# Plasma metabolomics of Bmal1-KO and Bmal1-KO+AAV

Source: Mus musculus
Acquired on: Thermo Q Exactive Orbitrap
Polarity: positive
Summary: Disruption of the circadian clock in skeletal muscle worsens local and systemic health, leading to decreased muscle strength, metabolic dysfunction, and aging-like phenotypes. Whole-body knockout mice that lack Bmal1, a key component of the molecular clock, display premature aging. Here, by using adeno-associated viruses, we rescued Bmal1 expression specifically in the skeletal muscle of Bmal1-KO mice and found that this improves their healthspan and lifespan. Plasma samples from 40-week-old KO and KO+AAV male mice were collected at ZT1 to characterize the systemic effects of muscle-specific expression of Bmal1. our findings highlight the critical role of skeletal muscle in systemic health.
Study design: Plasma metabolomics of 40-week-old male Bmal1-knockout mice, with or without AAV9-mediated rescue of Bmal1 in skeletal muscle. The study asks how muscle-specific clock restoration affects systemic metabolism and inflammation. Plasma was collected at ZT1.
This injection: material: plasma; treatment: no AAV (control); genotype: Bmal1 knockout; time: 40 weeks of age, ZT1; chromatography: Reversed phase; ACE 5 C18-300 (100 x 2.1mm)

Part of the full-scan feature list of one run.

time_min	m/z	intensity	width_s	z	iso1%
1.18	235.165	2.8e5	3	-	-
1.18	109.101	2.6e5	320	-	-
1.18	116.108	2.2e5	4	-	-
1.18	212.104	1.7e5	2	-	-
1.18	99.081	3.6e5	149	-	-
1.18	73.078	2.5e5	3	-	-
1.18	131.117	1.8e5	2	-	-
1.18	298.130	1.7e5	1	-	-
1.18	162.049	4.6e5	3	-	-
1.18	229.087	4.6e5	2	-	-
1.18	127.032	3.5e5	3	-	-
1.18	270.048	1.5e5	2	-	-
1.18	121.101	1.4e5	27	-	-
1.18	135.117	1.3e5	4	-	-
1.19	101.060	5.8e5	12	-	-
1.19	457.166	4.9e5	3	-	-
1.19	181.052	3.1e5	2	-	-
1.19	156.042	2.0e5	4	-	-
1.19	347.173	2.0e5	2	-	-
1.19	463.086	1.8e5	3	-	-
1.19	100.076	1.5e5	4	-	-
1.19	545.169	1.5e5	2	-	-
1.19	103.076	1.5e5	7	-	-
1.19	369.155	1.3e5	2	-	-
1.19	246.090	5.1e5	4	-	-
1.19	233.094	2.2e5	2	-	-
1.19	475.177	1.8e5	2	-	-
1.19	298.148	1.1e5	3	-	-
1.20	481.166	6.4e5	2	1	21
1.20	125.986	5.0e5	15	-	-
1.20	198.123	1.9e5	3	-	-
1.20	274.085	1.8e5	4	-	-
1.20	497.138	1.6e5	3	-	-
1.20	81.521	1.5e5	1	-	-
1.20	148.097	5.5e5	4	-	-
1.20	263.123	3.2e5	3	-	-
1.20	84.960	1.9e5	5	-	-
1.20	458.170	1.4e5	2	-	-
1.20	106.992	1.4e5	10	-	-
1.21	110.009	3.2e5	16	-	-
